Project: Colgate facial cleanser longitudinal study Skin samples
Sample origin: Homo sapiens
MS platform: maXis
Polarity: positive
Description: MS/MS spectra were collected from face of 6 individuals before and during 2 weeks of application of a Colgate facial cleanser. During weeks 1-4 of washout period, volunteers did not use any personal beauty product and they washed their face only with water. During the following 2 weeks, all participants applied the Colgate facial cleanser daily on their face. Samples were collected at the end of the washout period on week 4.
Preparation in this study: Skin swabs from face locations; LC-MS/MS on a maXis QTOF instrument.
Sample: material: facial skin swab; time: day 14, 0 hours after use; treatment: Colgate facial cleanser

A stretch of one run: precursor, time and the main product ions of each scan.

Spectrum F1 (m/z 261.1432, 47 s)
- 84.044 (11)
- 85.047 (5)
- 86.094 (4)
- 120.084 (6)
- 126.092 (6)
- 132.103 (26)
- 133.101 (5)
- 150.065 (5)
- 153.075 (7)
- 159.092 (6)
- 164.932 (4)
- 170.111 (5)
- 195.096 (5)
- 197.129 (13)
- 198.113 (5)
- 199.119 (6)
- 215.144 (6)
- 225.096 (6)
- 227.149 (6)
- 242.113 (5)
- 242.153 (4)
- 243.133 (48)
- 244.116 (14)
- 261.141 (100)

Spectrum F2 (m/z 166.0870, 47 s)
- 120.079 (85)
- 143.995 (18)
- 166.087 (100)

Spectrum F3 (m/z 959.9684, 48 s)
- 244.901 (5)
- 306.154 (12)
- 306.882 (13)
- 311.113 (7)
- 316.130 (12)
- 343.933 (11)
- 372.998 (5)
- 411.941 (7)
- 454.947 (6)
- 479.999 (7)
- 480.073 (8)
- 485.880 (12)
- 489.934 (10)
- 511.255 (5)
- 520.000 (7)
- 693.942 (11)
- 714.954 (11)
- 720.217 (8)
- 753.177 (8)
- 789.979 (9)
- 825.958 (6)
- 827.001 (13)
- 902.017 (7)
- 917.724 (4)
- 922.007 (10)
- 943.982 (11)
- 958.019 (32)
- 959.961 (100)

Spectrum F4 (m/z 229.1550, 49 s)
- 115.088 (10)
- 116.070 (14)
- 118.090 (13)
- 137.061 (7)
- 163.945 (16)
- 169.063 (8)
- 183.062 (9)
- 183.098 (8)
- 183.109 (12)
- 183.155 (13)
- 184.118 (12)
- 212.176 (18)
- 220.887 (11)
- 229.152 (100)

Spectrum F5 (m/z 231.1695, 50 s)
- 132.099 (14)
- 136.076 (16)
- 184.111 (22)
- 185.164 (16)
- 190.959 (17)
- 208.978 (13)
- 231.168 (100)

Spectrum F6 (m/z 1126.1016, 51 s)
- 188.071 (54)
- 189.077 (4)
- 203.139 (3)
- 205.098 (100)
- 206.101 (16)
- 789.999 (3)
- 922.010 (27)
- 923.017 (4)

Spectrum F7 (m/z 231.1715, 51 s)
- 119.087 (61)
- 132.097 (80)
- 159.087 (61)
- 160.017 (18)
- 186.022 (89)
- 188.112 (61)
- 213.159 (73)
- 215.089 (100)

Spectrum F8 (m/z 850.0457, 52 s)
- 221.945 (6)
- 228.908 (6)
- 230.925 (3)
- 267.009 (6)
- 282.987 (4)
- 299.930 (4)
- 301.914 (3)
- 319.925 (4)
- 329.983 (4)
- 359.941 (4)
- 369.970 (4)
- 388.197 (4)
- 422.000 (4)
- 432.926 (4)
- 452.931 (4)
- 465.846 (3)
- 493.118 (3)
- 500.991 (3)
- 543.959 (7)
- 563.970 (6)
- 577.978 (4)
- 583.958 (4)
- 655.997 (4)
- 675.976 (19)
- 807.999 (100)
- 809.011 (13)
- 809.998 (4)
- 850.049 (43)

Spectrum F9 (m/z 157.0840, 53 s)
- 110.067 (12)
- 112.077 (13)
- 125.001 (16)
- 128.953 (12)
- 157.084 (100)

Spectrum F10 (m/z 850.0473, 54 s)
- 543.958 (6)
- 543.990 (4)
- 554.005 (3)
- 563.967 (5)
- 635.952 (3)
- 655.968 (5)
- 675.981 (11)
- 695.998 (4)
- 807.999 (100)
- 808.997 (15)
- 810.005 (5)
- 850.044 (46)

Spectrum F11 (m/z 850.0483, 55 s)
- 216.952 (3)
- 227.926 (3)
- 236.961 (5)
- 245.939 (3)
- 290.942 (4)
- 563.970 (7)
- 645.204 (4)
- 675.979 (8)
- 676.967 (4)
- 808.006 (100)
- 808.994 (18)
- 810.018 (9)
- 850.047 (38)

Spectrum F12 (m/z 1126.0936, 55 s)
- 188.071 (49)
- 189.076 (9)
- 205.097 (100)
- 206.101 (13)
- 922.009 (27)
- 923.014 (4)

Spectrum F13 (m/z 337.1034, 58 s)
- 95.087 (11)
- 148.073 (11)
- 205.097 (10)
- 239.137 (10)
- 241.037 (9)
- 275.193 (5)
- 276.231 (7)
- 278.148 (7)
- 293.185 (8)
- 298.305 (4)
- 313.236 (6)
- 337.102 (100)

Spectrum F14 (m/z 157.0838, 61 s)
- 110.068 (12)
- 111.071 (11)
- 127.982 (22)
- 130.082 (14)
- 157.085 (100)

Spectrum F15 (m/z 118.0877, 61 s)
- 117.092 (5)
- 117.663 (8)
- 118.062 (27)
- 118.085 (100)

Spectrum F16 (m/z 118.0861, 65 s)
- 118.064 (56)
- 118.086 (100)
- 118.122 (22)

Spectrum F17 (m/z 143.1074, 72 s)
- 114.965 (81)
- 125.096 (59)
- 143.111 (100)

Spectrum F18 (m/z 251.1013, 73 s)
- 118.084 (26)
- 235.157 (29)
- 235.215 (30)
- 245.109 (20)
- 251.103 (100)

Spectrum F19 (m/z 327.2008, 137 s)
- 89.061 (17)
- 110.073 (4)
- 123.079 (3)
- 133.086 (19)
- 134.091 (4)
- 136.075 (5)
- 139.052 (4)
- 162.119 (3)
- 165.127 (4)
- 169.132 (3)
- 177.113 (19)
- 183.154 (3)
- 185.166 (4)
- 195.119 (6)
- 211.123 (3)
- 221.138 (9)
- 239.151 (10)
- 241.023 (3)
- 247.118 (4)
- 258.139 (3)
- 265.167 (3)
- 266.182 (3)
- 281.071 (4)
- 283.170 (5)
- 285.182 (3)
- 317.115 (5)
- 325.174 (3)
- 327.203 (100)

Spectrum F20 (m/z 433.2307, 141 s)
- 133.085 (23)
- 139.053 (14)
- 166.063 (10)
- 170.142 (10)
- 176.068 (9)
- 176.100 (9)
- 187.107 (15)
- 200.138 (9)
- 203.069 (26)
- 231.169 (36)
- 232.183 (12)
- 239.108 (11)
- 240.118 (9)
- 251.124 (10)
- 272.172 (12)
- 274.137 (14)
- 284.125 (97)
- 284.184 (11)
- 302.139 (79)
- 303.086 (14)
- 303.129 (11)
- 316.175 (16)
- 317.108 (9)
- 375.017 (11)
- 413.191 (9)
- 415.255 (100)
- 416.277 (11)
- 433.229 (45)

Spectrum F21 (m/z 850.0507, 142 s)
- 167.093 (4)
- 175.990 (4)
- 217.132 (3)
- 227.915 (3)
- 245.932 (5)
- 286.015 (3)
- 298.131 (4)
- 299.934 (3)
- 339.933 (4)
- 359.945 (5)
- 391.937 (4)
- 411.951 (4)
- 503.246 (3)
- 523.956 (3)
- 563.945 (5)
- 675.975 (12)
- 752.830 (3)
- 808.003 (100)
- 809.007 (19)
- 850.053 (36)

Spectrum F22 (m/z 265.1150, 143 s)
- 113.033 (16)
- 123.121 (22)
- 130.066 (15)
- 177.086 (12)
- 190.063 (10)
- 193.179 (10)
- 199.108 (18)
- 201.157 (12)
- 203.120 (12)
- 218.034 (19)
- 246.160 (11)
- 249.123 (34)
- 265.114 (100)

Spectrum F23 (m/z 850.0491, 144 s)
- 175.993 (4)
- 199.110 (4)
- 227.937 (4)
- 229.914 (3)
- 238.136 (4)
- 251.027 (4)
- 272.179 (4)
- 299.921 (6)
- 339.200 (3)
- 359.952 (6)
- 426.113 (4)
- 433.941 (3)
- 458.183 (4)
- 469.237 (4)
- 471.957 (4)
- 543.959 (7)
- 563.965 (6)
- 563.993 (6)
- 605.225 (4)
- 609.313 (4)
- 655.991 (3)
- 676.004 (6)
- 676.972 (4)
- 808.001 (100)
- 809.000 (16)
- 810.011 (7)
- 847.405 (5)
- 850.047 (39)

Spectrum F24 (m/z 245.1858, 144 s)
- 86.096 (17)
- 88.037 (9)
- 120.084 (11)
- 124.119 (9)
- 130.069 (7)
- 132.100 (10)
- 149.120 (8)
- 150.120 (2)
- 169.080 (6)
- 175.074 (8)
- 184.076 (9)
- 187.102 (8)
- 189.111 (6)
- 197.131 (8)
- 198.145 (13)
- 199.178 (15)
- 211.136 (16)
- 219.116 (10)
- 221.928 (6)
- 226.125 (9)
- 235.178 (9)
- 242.204 (5)
- 243.224 (6)
- 245.186 (100)

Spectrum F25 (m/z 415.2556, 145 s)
- 86.094 (8)
- 90.063 (11)
- 101.071 (18)
- 116.073 (12)
- 132.104 (21)
- 133.089 (21)
- 170.122 (11)
- 175.097 (13)
- 177.110 (14)
- 178.116 (10)
- 221.136 (12)
- 228.134 (19)
- 255.150 (9)
- 265.168 (22)
- 277.117 (9)
- 279.122 (10)
- 283.166 (8)
- 297.143 (11)
- 307.125 (8)
- 328.109 (10)
- 329.174 (23)
- 349.194 (12)
- 353.174 (10)
- 358.147 (11)
- 370.155 (11)
- 396.247 (9)
- 413.209 (13)
- 415.250 (100)

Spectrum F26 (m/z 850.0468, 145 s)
- 161.034 (4)
- 164.968 (3)
- 166.063 (3)
- 199.111 (4)
- 218.018 (4)
- 221.968 (4)
- 229.153 (4)
- 242.115 (3)
- 317.934 (11)
- 326.220 (4)
- 333.124 (4)
- 339.954 (4)
- 340.170 (6)
- 359.959 (4)
- 412.908 (5)
- 422.132 (3)
- 436.941 (4)
- 544.253 (4)
- 544.944 (4)
- 563.968 (8)
- 655.960 (6)
- 675.977 (25)
- 801.370 (3)
- 807.998 (100)
- 808.673 (4)
- 808.998 (13)
- 810.009 (10)
- 850.046 (35)

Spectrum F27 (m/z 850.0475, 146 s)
- 173.996 (4)
- 199.107 (3)
- 212.910 (4)
- 254.972 (4)
- 297.931 (3)
- 299.933 (4)
- 302.066 (5)
- 339.943 (8)
- 340.942 (4)
- 367.867 (4)
- 431.946 (6)
- 432.938 (3)
- 436.951 (4)
- 451.955 (4)
- 471.959 (3)
- 543.958 (5)
- 564.958 (4)
- 622.274 (4)
- 624.288 (4)
- 655.971 (5)
- 675.979 (16)
- 693.965 (4)
- 695.971 (3)
- 696.988 (4)
- 808.002 (100)
- 809.001 (24)
- 809.990 (4)
- 850.045 (40)

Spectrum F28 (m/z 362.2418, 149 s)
- 86.095 (14)
- 95.047 (17)
- 114.086 (15)
- 116.068 (29)
- 118.091 (25)
- 129.101 (43)
- 130.107 (20)
- 141.102 (12)
- 144.120 (15)
- 159.106 (15)
- 171.075 (12)
- 171.113 (19)
- 181.064 (15)
- 186.123 (16)
- 194.122 (15)
- 237.135 (21)
- 245.123 (13)
- 261.114 (32)
- 263.105 (13)
- 279.164 (16)
- 281.133 (13)
- 297.133 (13)
- 315.077 (13)
- 318.165 (44)
- 319.162 (17)
- 342.196 (22)
- 344.106 (17)
- 362.246 (100)

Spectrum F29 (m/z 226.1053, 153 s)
- 105.028 (5)
- 114.023 (4)
- 149.140 (8)
- 153.127 (6)
- 189.041 (4)
- 203.012 (5)
- 208.099 (4)
- 209.191 (8)
- 226.104 (100)

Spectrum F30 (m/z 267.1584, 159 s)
- 75.883 (5)
- 86.064 (10)
- 120.081 (9)
- 132.098 (8)
- 133.104 (7)
- 156.090 (7)
- 159.076 (12)
- 171.088 (10)
- 174.149 (7)
- 175.092 (6)
- 181.085 (17)
- 204.075 (6)
- 205.920 (6)
- 207.097 (6)
- 214.160 (5)
- 217.186 (9)
- 221.148 (7)
- 231.212 (4)
- 232.143 (7)
- 234.088 (7)
- 236.063 (7)
- 244.983 (6)
- 249.113 (46)
- 249.145 (10)
- 250.073 (6)
- 250.116 (26)
- 267.158 (100)

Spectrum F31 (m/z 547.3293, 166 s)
- 101.071 (18)
- 117.090 (18)
- 133.087 (74)
- 133.971 (49)
- 139.050 (17)
- 165.060 (28)
- 177.113 (48)
- 179.128 (19)
- 185.078 (17)
- 188.103 (16)
- 193.123 (27)
- 211.112 (18)
- 248.128 (16)
- 265.117 (18)
- 268.141 (16)
- 283.165 (20)
- 313.187 (18)
- 332.162 (19)
- 338.116 (17)
- 340.005 (18)
- 364.127 (19)
- 371.228 (24)
- 372.164 (18)
- 503.304 (22)
- 530.328 (23)
- 544.281 (22)
- 545.195 (28)
- 547.332 (100)

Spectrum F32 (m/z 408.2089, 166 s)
- 80.947 (45)
- 86.098 (42)
- 131.118 (70)
- 132.104 (50)
- 163.080 (34)
- 166.087 (34)
- 167.116 (32)
- 177.127 (32)
- 192.107 (40)
- 203.086 (36)
- 210.111 (42)
- 219.154 (40)
- 223.091 (34)
- 223.162 (34)
- 227.161 (48)
- 228.067 (29)
- 232.114 (61)
- 239.085 (34)
- 242.154 (67)
- 243.153 (100)
- 244.130 (37)
- 259.105 (32)
- 286.183 (34)
- 315.184 (34)
- 389.181 (30)
- 391.223 (33)
- 393.170 (29)
- 408.215 (65)

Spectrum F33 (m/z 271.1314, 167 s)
- 94.074 (30)
- 98.105 (22)
- 110.109 (18)
- 116.073 (18)
- 139.113 (20)
- 145.018 (11)
- 157.117 (6)
- 177.156 (13)
- 182.054 (21)
- 186.157 (22)
- 189.046 (22)
- 192.188 (16)
- 193.116 (16)
- 198.118 (20)
- 204.173 (16)
- 207.052 (10)
- 211.173 (18)
- 211.202 (45)
- 212.214 (18)
- 218.090 (20)
- 233.220 (17)
- 235.030 (16)
- 235.208 (37)
- 238.106 (9)
- 246.914 (30)
- 247.234 (12)
- 253.124 (44)
- 271.127 (100)

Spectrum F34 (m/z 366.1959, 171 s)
- 85.999 (39)
- 86.096 (100)
- 120.080 (56)
- 139.057 (33)
- 162.086 (49)
- 167.076 (53)
- 175.133 (40)
- 184.101 (43)
- 186.123 (37)
- 213.125 (35)
- 217.064 (41)
- 227.091 (36)
- 229.121 (32)
- 235.107 (32)
- 240.131 (49)
- 240.156 (43)
- 258.138 (36)
- 269.147 (36)
- 280.181 (68)
- 284.128 (36)
- 305.221 (51)
- 307.176 (97)
- 318.212 (36)
- 334.193 (49)
- 348.163 (34)
- 356.689 (45)
- 361.225 (33)
- 364.174 (44)

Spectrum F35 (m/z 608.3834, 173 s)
- 133.087 (16)
- 157.086 (7)
- 159.082 (7)
- 169.100 (10)
- 177.119 (13)
- 181.057 (8)
- 213.124 (9)
- 223.152 (7)
- 227.091 (5)
- 241.097 (7)
- 254.132 (5)
- 266.122 (6)
- 277.067 (5)
- 283.131 (6)
- 292.130 (8)
- 317.195 (7)
- 346.737 (6)
- 362.169 (5)
- 548.350 (6)
- 588.272 (5)
- 591.351 (25)
- 593.357 (5)
- 605.245 (6)
- 605.315 (12)
- 606.233 (15)
- 606.289 (5)
- 606.344 (6)
- 608.379 (100)

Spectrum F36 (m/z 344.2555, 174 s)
- 110.092 (16)
- 154.126 (16)
- 159.076 (11)
- 163.074 (11)
- 181.052 (25)
- 184.061 (14)
- 185.165 (100)
- 186.175 (27)
- 189.127 (13)
- 190.134 (11)
- 199.057 (16)
- 201.124 (15)
- 213.160 (100)
- 231.148 (10)
- 231.171 (29)
- 240.196 (17)
- 259.253 (16)
- 279.166 (15)
- 281.191 (11)
- 286.208 (14)
- 298.176 (23)
- 307.175 (19)
- 308.152 (11)
- 315.043 (15)
- 325.151 (17)
- 327.210 (15)
- 332.184 (13)
- 342.177 (14)

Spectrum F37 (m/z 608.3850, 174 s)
- 133.084 (31)
- 134.088 (16)
- 139.057 (8)
- 158.095 (9)
- 167.088 (7)
- 177.111 (19)
- 193.095 (7)
- 194.082 (7)
- 206.052 (10)
- 208.109 (7)
- 214.132 (9)
- 227.173 (8)
- 235.144 (7)
- 243.096 (7)
- 246.078 (10)
- 265.166 (7)
- 267.137 (8)
- 293.219 (9)
- 319.175 (8)
- 350.215 (9)
- 364.205 (8)
- 370.179 (8)
- 402.142 (8)
- 570.230 (9)
- 591.356 (48)
- 605.283 (22)
- 606.263 (9)
- 608.379 (100)

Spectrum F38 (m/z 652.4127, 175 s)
- 101.109 (11)
- 103.057 (10)
- 133.087 (25)
- 164.040 (11)
- 177.114 (29)
- 185.165 (8)
- 193.098 (8)
- 205.103 (11)
- 210.097 (10)
- 221.134 (9)
- 277.151 (10)
- 295.170 (11)
- 300.845 (11)
- 303.131 (10)
- 306.193 (10)
- 329.113 (8)
- 391.033 (11)
- 439.275 (10)
- 458.235 (12)
- 491.270 (10)
- 506.794 (12)
- 590.291 (11)
- 632.354 (27)
- 635.384 (43)
- 636.383 (13)
- 649.362 (9)
- 650.379 (17)
- 652.405 (100)

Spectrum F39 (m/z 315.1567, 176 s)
- 89.060 (38)
- 112.109 (10)
- 121.101 (25)
- 129.052 (27)
- 149.062 (52)
- 177.110 (17)
- 181.086 (36)
- 189.040 (27)
- 196.140 (30)
- 209.120 (30)
- 230.138 (25)
- 233.065 (38)
- 236.135 (5)
- 251.080 (45)
- 251.101 (21)
- 253.142 (37)
- 270.196 (26)
- 274.095 (25)
- 278.106 (26)
- 279.152 (23)
- 296.188 (25)
- 296.227 (11)
- 299.157 (20)
- 310.121 (18)
- 315.152 (100)

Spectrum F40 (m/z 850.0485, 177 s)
- 245.933 (3)
- 248.921 (3)
- 296.182 (4)
- 316.201 (3)
- 374.153 (3)
- 412.938 (3)
- 436.945 (4)
- 463.897 (3)
- 483.281 (3)
- 563.964 (5)
- 577.226 (4)
- 578.296 (3)
- 583.975 (4)
- 675.976 (10)
- 807.997 (100)
- 809.005 (15)
- 847.460 (4)
- 848.436 (4)
- 850.044 (35)

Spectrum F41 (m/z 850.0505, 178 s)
- 163.064 (7)
- 183.063 (5)
- 210.916 (5)
- 213.089 (7)
- 222.113 (5)
- 225.162 (5)
- 245.930 (5)
- 247.005 (6)
- 247.929 (5)
- 248.918 (9)
- 263.138 (6)
- 265.026 (5)
- 267.155 (8)
- 268.999 (6)
- 298.148 (5)
- 319.937 (5)
- 339.172 (5)
- 359.965 (6)
- 451.957 (5)
- 471.961 (7)
- 472.941 (6)
- 563.964 (10)
- 675.985 (23)
- 695.992 (6)
- 789.996 (6)
- 808.001 (100)
- 809.013 (15)
- 850.055 (34)

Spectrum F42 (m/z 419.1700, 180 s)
- 116.073 (27)
- 129.103 (27)
- 155.056 (23)
- 163.025 (22)
- 167.065 (38)
- 173.057 (44)
- 188.071 (24)
- 190.064 (37)
- 191.100 (25)
- 203.070 (33)
- 205.083 (100)
- 215.069 (24)
- 217.082 (42)
- 223.096 (46)
- 235.101 (73)
- 247.096 (44)
- 248.104 (23)
- 258.075 (25)
- 265.109 (45)
- 271.170 (24)
- 283.172 (23)
- 290.100 (24)
- 330.013 (23)
- 331.172 (23)
- 379.200 (27)
- 393.227 (35)
- 401.156 (58)
- 401.177 (46)

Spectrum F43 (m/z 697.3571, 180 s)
- 87.048 (33)
- 107.074 (43)
- 118.085 (38)
- 133.084 (33)
- 153.054 (32)
- 207.080 (31)
- 211.097 (37)
- 245.072 (39)
- 259.090 (45)
- 259.112 (37)
- 271.185 (35)
- 285.129 (32)
- 297.075 (37)
- 317.119 (30)
- 343.177 (28)
- 371.108 (44)
- 382.224 (33)
- 387.161 (31)
- 391.137 (32)
- 397.220 (53)
- 403.111 (39)
- 417.136 (33)
- 435.178 (35)
- 438.200 (41)
- 450.188 (76)
- 556.312 (44)
- 663.356 (32)
- 679.410 (100)

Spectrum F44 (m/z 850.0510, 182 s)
- 246.916 (3)
- 299.921 (4)
- 431.948 (5)
- 471.953 (3)
- 543.966 (5)
- 563.977 (6)
- 583.991 (4)
- 603.208 (4)
- 635.989 (4)
- 655.979 (3)
- 675.963 (3)
- 676.989 (3)
- 808.000 (100)
- 808.997 (17)
- 850.044 (53)

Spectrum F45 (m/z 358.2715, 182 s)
- 86.101 (14)
- 133.086 (13)
- 151.063 (10)
- 163.087 (10)
- 177.129 (16)
- 185.166 (12)
- 191.138 (14)
- 199.179 (100)
- 210.119 (15)
- 211.120 (8)
- 227.174 (44)
- 228.180 (9)
- 233.067 (9)
- 245.185 (16)
- 248.062 (13)
- 256.156 (9)
- 277.090 (11)
- 285.127 (9)
- 300.164 (11)
- 313.074 (13)
- 323.181 (11)
- 324.240 (8)
- 338.247 (9)
- 339.033 (13)
- 340.157 (10)
- 340.216 (12)
- 352.202 (16)
- 358.275 (52)

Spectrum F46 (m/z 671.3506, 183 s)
- 84.082 (5)
- 104.048 (6)
- 163.109 (4)
- 181.055 (11)
- 205.104 (5)
- 240.094 (4)
- 267.117 (7)
- 293.104 (6)
- 312.145 (5)
- 313.099 (5)
- 315.115 (5)
- 323.153 (4)
- 326.174 (6)
- 329.162 (5)
- 337.206 (4)
- 340.168 (4)
- 343.102 (4)
- 345.177 (5)
- 351.181 (4)
- 407.183 (5)
- 439.173 (5)
- 489.299 (4)
- 614.358 (4)
- 615.360 (6)
- 635.162 (4)
- 668.400 (4)
- 669.354 (4)
- 671.345 (100)

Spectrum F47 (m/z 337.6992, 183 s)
- 80.058 (40)
- 89.057 (77)
- 99.078 (49)
- 113.062 (25)
- 133.086 (62)
- 156.142 (40)
- 170.076 (31)
- 177.106 (35)
- 177.126 (37)
- 178.114 (67)
- 183.211 (30)
- 199.146 (100)
- 212.101 (46)
- 221.156 (44)
- 228.164 (30)
- 240.103 (40)
- 244.250 (31)
- 254.077 (33)
- 259.171 (30)
- 262.147 (33)
- 276.159 (32)
- 285.172 (45)
- 301.171 (27)
- 319.183 (76)
- 321.162 (34)
- 321.198 (48)
- 336.135 (32)
- 336.185 (67)

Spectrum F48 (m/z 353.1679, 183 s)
- 97.042 (13)
- 121.036 (19)
- 131.066 (10)
- 143.090 (14)
- 159.097 (14)
- 170.093 (7)
- 195.136 (10)
- 211.128 (8)
- 214.120 (9)
- 221.053 (14)
- 221.130 (8)
- 225.164 (7)
- 238.134 (11)
- 243.050 (12)
- 269.099 (8)
- 290.177 (14)
- 293.149 (7)
- 303.183 (10)
- 311.186 (14)
- 317.150 (10)
- 317.193 (11)
- 328.222 (10)
- 335.164 (100)
- 336.163 (9)
- 337.231 (11)
- 344.193 (9)
- 351.161 (15)
- 351.195 (30)

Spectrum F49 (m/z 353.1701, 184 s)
- 89.060 (100)
- 98.062 (29)
- 125.059 (18)
- 132.104 (21)
- 133.084 (94)
- 138.088 (18)
- 147.113 (22)
- 177.107 (51)
- 181.126 (18)
- 182.048 (19)
- 188.100 (20)
- 192.091 (21)
- 194.111 (21)
- 195.208 (18)
- 213.079 (22)
- 235.115 (20)
- 253.104 (27)
- 260.126 (30)
- 265.170 (20)
- 277.121 (20)
- 295.168 (20)
- 315.131 (28)
- 317.206 (21)
- 319.201 (19)
- 331.182 (22)
- 335.154 (44)
- 351.184 (46)
- 351.303 (24)

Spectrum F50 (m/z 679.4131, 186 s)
- 86.096 (24)
- 136.080 (35)
- 160.108 (23)
- 171.082 (27)
- 171.111 (35)
- 183.153 (31)
- 185.126 (23)
- 221.133 (19)
- 239.114 (37)
- 246.128 (21)
- 255.970 (29)
- 283.181 (21)
- 292.143 (33)
- 308.149 (24)
- 309.154 (29)
- 310.207 (22)
- 327.108 (22)
- 344.110 (30)
- 352.163 (25)
- 369.168 (20)
- 401.153 (23)
- 485.317 (25)
- 538.202 (20)
- 541.334 (41)
- 609.198 (35)
- 640.000 (49)
- 677.837 (22)
- 679.403 (100)

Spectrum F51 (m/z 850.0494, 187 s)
- 167.938 (3)
- 227.102 (5)
- 228.902 (5)
- 266.937 (4)
- 307.926 (4)
- 315.949 (3)
- 337.957 (5)
- 347.093 (3)
- 359.949 (3)
- 363.043 (4)
- 403.105 (4)
- 418.199 (5)
- 436.953 (4)
- 451.964 (6)
- 452.925 (5)
- 471.965 (3)
- 472.939 (4)
- 509.128 (3)
- 511.229 (3)
- 523.945 (3)
- 543.968 (5)
- 675.981 (9)
- 676.037 (5)
- 807.996 (100)
- 808.991 (14)
- 809.990 (4)
- 834.304 (4)
- 848.475 (3)
